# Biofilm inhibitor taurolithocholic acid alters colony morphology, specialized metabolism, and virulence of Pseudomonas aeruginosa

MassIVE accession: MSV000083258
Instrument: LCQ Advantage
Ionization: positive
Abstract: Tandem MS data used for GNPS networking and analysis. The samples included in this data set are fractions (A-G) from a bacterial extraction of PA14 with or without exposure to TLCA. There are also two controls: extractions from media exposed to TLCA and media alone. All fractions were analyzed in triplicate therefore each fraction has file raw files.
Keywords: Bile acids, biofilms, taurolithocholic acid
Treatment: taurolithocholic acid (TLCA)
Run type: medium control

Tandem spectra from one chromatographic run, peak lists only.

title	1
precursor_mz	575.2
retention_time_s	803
360.1/82
369.2/50
375.8/35
388.2/60
391.5/100
416.2/77
474.7/49
508.1/69
543.0/35
573.0/50

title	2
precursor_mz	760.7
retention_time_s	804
239.0/41
420.9/31
425.5/42
601.0/61
622.6/47
629.3/39
655.1/36
688.6/62
711.4/100
721.7/34

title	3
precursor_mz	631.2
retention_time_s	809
183.2/23
229.0/42
357.0/76
437.4/29
466.4/23
484.9/100
529.7/31
586.2/23
610.3/43
612.3/48

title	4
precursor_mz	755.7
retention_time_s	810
378.3/26
460.7/33
472.6/66
622.1/86
637.3/46
680.6/45
682.1/34
699.1/27
711.3/100
718.9/38

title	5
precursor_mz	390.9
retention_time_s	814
112.4/8
149.0/100
166.7/72
220.0/4
259.3/4
260.4/16
278.7/100
294.5/4
361.7/6
382.2/7

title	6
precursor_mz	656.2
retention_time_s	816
320.0/100
473.2/39
509.3/71
524.1/52
533.0/43
561.5/53
566.5/44
587.2/48
597.8/43
627.7/37

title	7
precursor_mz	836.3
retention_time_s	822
426.1/80
489.9/64
739.8/74
771.3/86
772.1/88
773.2/81
790.1/76
792.2/100
817.5/81
819.6/63

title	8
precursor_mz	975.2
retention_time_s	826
475.1/7
485.0/6
600.1/10
622.1/18
632.1/9
650.1/63
699.2/5
828.2/12
832.2/12
860.2/100

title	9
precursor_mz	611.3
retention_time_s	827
414.9/100
439.6/42
503.4/67
510.9/39
533.8/32
551.0/23
567.4/23
589.7/35
593.1/37
593.9/40

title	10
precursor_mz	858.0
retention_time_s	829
273.0/31
573.0/32
575.1/37
585.3/46
622.4/100
707.3/39
710.0/43
763.1/35
813.4/72
839.0/65

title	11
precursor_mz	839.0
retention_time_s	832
326.8/33
440.8/29
514.8/45
515.8/29
523.3/47
669.6/79
696.1/29
730.7/58
772.2/100
795.9/34

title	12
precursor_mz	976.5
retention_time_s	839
585.0/7
605.2/5
622.2/6
632.5/5
650.0/16
651.1/44
713.9/10
829.3/7
860.0/9
861.2/100

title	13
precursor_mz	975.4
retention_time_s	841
509.1/6
584.1/9
600.1/11
622.2/26
632.2/13
650.1/58
698.9/8
713.0/10
828.2/8
860.2/100

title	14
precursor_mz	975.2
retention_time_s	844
503.0/8
584.2/6
600.2/11
622.1/14
632.0/6
650.0/59
713.3/6
828.2/8
832.3/6
860.3/100

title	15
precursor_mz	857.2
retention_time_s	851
366.2/91
415.1/68
457.2/61
552.2/74
628.7/51
712.6/89
739.4/61
778.6/76
813.1/100
839.2/58

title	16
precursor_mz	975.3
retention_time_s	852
503.1/12
584.0/6
600.2/13
622.0/18
632.2/7
650.1/47
713.4/7
828.2/5
842.1/9
860.2/100

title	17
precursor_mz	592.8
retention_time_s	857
312.8/19
319.0/24
406.2/30
424.1/23
464.4/22
480.1/34
537.7/23
544.0/100
565.1/19
574.0/35

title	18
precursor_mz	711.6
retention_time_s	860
327.1/24
440.1/29
553.6/41
581.7/26
594.1/25
602.3/23
650.6/26
653.7/34
665.1/24
693.0/100

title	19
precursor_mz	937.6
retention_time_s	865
475.3/73
502.8/66
646.4/52
664.3/80
670.0/63
701.1/60
718.3/53
833.1/60
866.6/100
911.1/42

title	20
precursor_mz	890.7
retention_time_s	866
496.1/71
577.7/53
627.1/74
660.8/63
710.1/54
715.0/67
833.2/74
847.3/100
872.1/93
889.1/69

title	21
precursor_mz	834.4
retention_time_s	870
283.9/29
602.2/28
696.8/100
697.4/32
710.3/56
781.1/44
787.3/33
789.3/54
790.3/78
816.3/60

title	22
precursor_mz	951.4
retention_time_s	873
458.8/53
624.0/32
660.1/30
715.3/30
754.3/49
772.1/34
826.8/33
829.9/38
847.2/43
870.6/100

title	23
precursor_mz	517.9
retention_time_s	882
270.7/60
335.7/62
405.3/45
431.0/49
462.0/100
468.7/53
473.3/56
492.0/58
499.7/76
504.5/74

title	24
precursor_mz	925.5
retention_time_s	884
566.5/64
594.2/49
603.0/70
648.0/66
665.5/62
731.8/65
779.2/95
811.3/100
827.0/75
906.4/86

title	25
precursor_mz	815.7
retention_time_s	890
500.9/80
591.4/66
660.4/64
666.8/100
753.4/62
756.4/81
757.8/100
787.4/64
798.2/80
814.2/66

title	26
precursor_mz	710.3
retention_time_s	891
381.7/37
453.2/30
455.1/85
456.5/100
481.8/52
520.5/33
534.3/51
645.9/40
691.1/51
692.2/35

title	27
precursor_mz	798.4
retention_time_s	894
240.1/25
314.5/37
454.2/41
525.4/26
569.2/53
590.1/39
650.9/44
699.0/53
752.0/100
766.9/36

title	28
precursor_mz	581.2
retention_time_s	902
334.0/4
382.1/3
434.1/11
435.0/2
480.3/2
481.2/100
482.2/34
483.6/1
561.8/1
563.2/3

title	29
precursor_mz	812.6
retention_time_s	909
470.0/100
473.7/65
651.1/100
670.4/63
689.1/67
744.2/99
748.3/63
766.1/85
776.0/76
794.1/76

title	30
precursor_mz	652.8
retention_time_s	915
229.0/13
439.1/21
487.2/17
488.4/11
502.2/17
539.1/25
552.3/100
553.2/33
569.6/17
634.1/17

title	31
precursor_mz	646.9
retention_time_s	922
297.7/22
355.2/31
379.3/22
441.8/34
518.1/93
536.9/25
546.6/100
565.3/28
628.1/74
629.1/48

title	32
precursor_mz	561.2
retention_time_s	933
348.1/10
361.1/1
446.9/2
448.1/13
449.1/2
461.2/100
462.3/16

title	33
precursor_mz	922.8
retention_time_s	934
359.7/44
577.0/44
597.7/46
660.5/79
666.8/50
716.7/51
847.6/43
886.8/100
890.1/39
891.7/35

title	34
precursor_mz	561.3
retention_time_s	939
348.1/10
447.2/2
448.2/11
449.1/2
461.2/100
462.2/18

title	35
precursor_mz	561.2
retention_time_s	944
348.1/9
447.1/2
448.2/12
449.1/2
460.5/1
461.2/100
462.2/17

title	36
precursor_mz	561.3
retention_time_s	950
348.1/8
349.1/2
448.2/10
449.2/3
460.5/2
461.2/100
462.2/14

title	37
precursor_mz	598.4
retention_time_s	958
357.1/15
381.9/22
385.1/30
415.2/12
491.7/16
500.0/16
541.2/12
551.9/22
565.9/25
581.0/100

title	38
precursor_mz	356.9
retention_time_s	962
135.8/6
173.9/100
175.7/16
193.8/67
293.2/5
310.7/26
313.7/6
328.7/8
330.7/7
342.6/5

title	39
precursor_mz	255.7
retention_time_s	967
84.9/5
126.7/11
184.3/4
220.6/10
222.9/2
225.7/8
237.0/21
238.7/100
240.7/9
241.8/6

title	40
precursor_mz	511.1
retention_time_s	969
282.8/36
325.9/68
367.5/28
370.8/14
377.0/9
379.8/100
395.9/82
464.9/30
465.8/27
492.9/21

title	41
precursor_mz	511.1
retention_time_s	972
229.0/10
282.8/42
325.9/43
365.8/7
368.0/23
379.8/100
395.9/48
414.5/10
449.2/11
470.5/9

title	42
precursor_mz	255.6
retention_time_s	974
136.8/20
147.9/18
170.8/40
181.0/34
234.2/19
236.8/51
237.9/87
238.7/100
240.1/34
252.8/19

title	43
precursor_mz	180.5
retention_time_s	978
104.8/7
118.6/8
122.8/8
124.6/14
133.8/13
135.0/15
148.8/25
153.0/9
162.1/8
163.0/100

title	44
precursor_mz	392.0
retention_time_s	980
149.0/100
150.0/7
163.9/3
166.8/55
167.7/3
180.7/4
260.4/16
278.7/58
376.5/5
381.9/3

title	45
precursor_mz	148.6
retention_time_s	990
101.9/2
102.7/7
105.5/11
116.6/100
117.5/3
129.8/6
134.5/26
148.3/10

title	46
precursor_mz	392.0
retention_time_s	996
149.0/100
150.1/7
163.1/4
166.8/61
260.5/16
261.5/4
278.7/54
279.7/4
331.1/4
362.4/2

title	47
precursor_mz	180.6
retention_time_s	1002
82.9/5
105.0/47
120.3/7
122.9/43
144.6/3
152.7/8
162.7/100
163.9/8
166.4/21
180.4/6

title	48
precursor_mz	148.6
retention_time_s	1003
83.9/5
102.8/15
104.9/4
114.7/1
116.7/100
119.7/11
129.9/13
134.4/26
148.7/9

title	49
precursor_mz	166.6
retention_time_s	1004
86.7/4
107.3/3
110.5/2
120.0/27
131.9/5
134.7/96
148.8/15
150.7/14
152.6/100
166.4/33

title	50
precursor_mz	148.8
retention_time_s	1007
102.6/3
104.9/4
114.3/7
116.6/100
129.9/9
130.9/4
133.4/7
134.5/25
148.6/11

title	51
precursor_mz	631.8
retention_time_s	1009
280.3/23
348.1/46
383.8/16
466.0/11
543.1/49
546.2/16
567.5/55
587.2/15
610.4/100
614.0/30

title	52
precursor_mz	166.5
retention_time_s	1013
104.5/15
119.9/19
122.1/2
134.7/96
147.9/5
148.8/23
149.8/26
150.6/5
152.6/100
166.6/39

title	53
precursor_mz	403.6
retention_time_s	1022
167.2/7
202.1/6
254.2/12
278.4/16
291.5/47
370.8/44
372.2/20
386.1/6
386.9/100
389.6/6

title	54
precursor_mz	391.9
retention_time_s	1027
149.0/100
150.3/2
163.1/3
166.8/43
180.7/3
259.4/3
260.5/16
278.0/5
278.8/55
279.7/3

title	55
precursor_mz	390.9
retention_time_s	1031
112.5/5
149.0/100
163.0/4
166.1/4
166.8/56
180.7/3
260.4/13
278.7/72
300.4/2
372.6/2

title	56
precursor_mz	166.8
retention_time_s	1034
95.3/2
115.2/3
119.1/3
119.9/21
133.5/5
134.8/66
148.9/17
151.4/3
152.5/100
166.6/34

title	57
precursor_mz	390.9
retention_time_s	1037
112.7/4
149.1/100
162.9/2
166.8/55
180.8/3
260.4/15
277.5/3
278.7/79
316.7/2
374.2/2

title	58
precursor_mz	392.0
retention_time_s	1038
112.6/4
149.0/100
150.0/4
163.0/4
166.7/37
260.0/7
260.7/9
278.0/5
278.7/59
279.7/4

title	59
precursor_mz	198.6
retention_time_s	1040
71.0/6
83.0/10
85.0/11
95.0/38
152.8/27
162.8/15
166.7/100
179.8/8
180.7/29
183.7/40

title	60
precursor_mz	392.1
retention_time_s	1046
112.5/3
149.0/100
150.1/6
163.1/3
166.8/37
259.9/6
260.6/7
277.9/3
278.8/56
279.8/8
